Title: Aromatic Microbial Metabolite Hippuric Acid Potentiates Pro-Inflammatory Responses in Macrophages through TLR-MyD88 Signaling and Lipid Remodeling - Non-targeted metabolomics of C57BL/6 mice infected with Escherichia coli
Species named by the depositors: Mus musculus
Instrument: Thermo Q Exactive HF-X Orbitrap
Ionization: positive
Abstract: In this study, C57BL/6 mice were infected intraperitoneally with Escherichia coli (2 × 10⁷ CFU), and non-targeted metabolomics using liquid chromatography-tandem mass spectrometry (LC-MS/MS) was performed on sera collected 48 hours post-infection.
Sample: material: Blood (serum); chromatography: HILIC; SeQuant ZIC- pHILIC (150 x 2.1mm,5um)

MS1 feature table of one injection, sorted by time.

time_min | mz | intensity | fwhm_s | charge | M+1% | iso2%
2.36 | 159.117 | 1.3e5 | 13 | - | - | -
2.38 | 105.070 | 3.7e5 | 28 | - | - | -
2.40 | 306.192 | 1.4e5 | 18 | - | - | -
2.42 | 181.026 | 5.5e6 | 17 | - | - | -
2.42 | 140.011 | 1.8e5 | 28 | - | - | -
2.42 | 114.094 | 1.4e5 | 9 | - | - | -
2.42 | 389.254 | 1.4e5 | 13 | - | - | -
2.44 | 585.318 | 1.6e5 | 29 | - | - | -
2.44 | 251.165 | 1.4e5 | 8 | - | - | -
2.44 | 192.115 | 1.2e5 | 9 | - | - | -
2.44 | 355.285 | 1.1e5 | 15 | - | - | -
2.46 | 336.326 | 1.7e5 | 36 | - | - | -
2.46 | 295.227 | 1.3e5 | 20 | - | - | -
2.47 | 104.107 | 1.8e6 | 27 | - | - | -
2.47 | 697.439 | 1.4e5 | 24 | - | - | -
2.49 | 221.170 | 3.0e6 | 29 | - | - | -
2.49 | 350.207 | 1.9e5 | 24 | - | - | -
2.49 | 229.200 | 1.8e5 | 16 | - | - | -
2.49 | 663.455 | 1.2e5 | 10 | - | - | -
2.51 | 272.186 | 8.6e5 | 21 | - | - | -
2.51 | 425.775 | 1.7e5 | 7 | - | - | -
2.51 | 351.244 | 1.6e5 | 11 | - | - | -
2.51 | 147.117 | 1.6e5 | 24 | - | - | -
2.51 | 305.252 | 1.6e5 | 18 | - | - | -
2.51 | 385.274 | 1.4e5 | 26 | - | - | -
2.51 | 216.160 | 1.4e5 | 11 | - | - | -
2.51 | 322.212 | 1.3e5 | 19 | - | - | -
2.51 | 173.133 | 1.3e5 | 10 | - | - | -
2.53 | 162.113 | 5.6e5 | 19 | - | - | -
2.53 | 247.210 | 4.7e5 | 26 | - | - | -
2.53 | 485.359 | 1.9e5 | 48 | - | - | -
2.53 | 452.322 | 1.2e5 | 11 | - | - | -
2.55 | 221.672 | 7.7e5 | 28 | - | - | -
2.55 | 106.087 | 1.5e5 | 20 | - | - | -
2.55 | 193.144 | 1.4e5 | 27 | - | - | -
2.55 | 131.086 | 1.4e5 | 21 | - | - | -
2.55 | 106.065 | 1.3e5 | 20 | - | - | -
2.57 | 124.086 | 1.7e6 | 7 | - | - | -
2.57 | 277.200 | 1.4e5 | 28 | - | - | -
2.59 | 256.166 | 5.5e5 | 24 | - | - | -
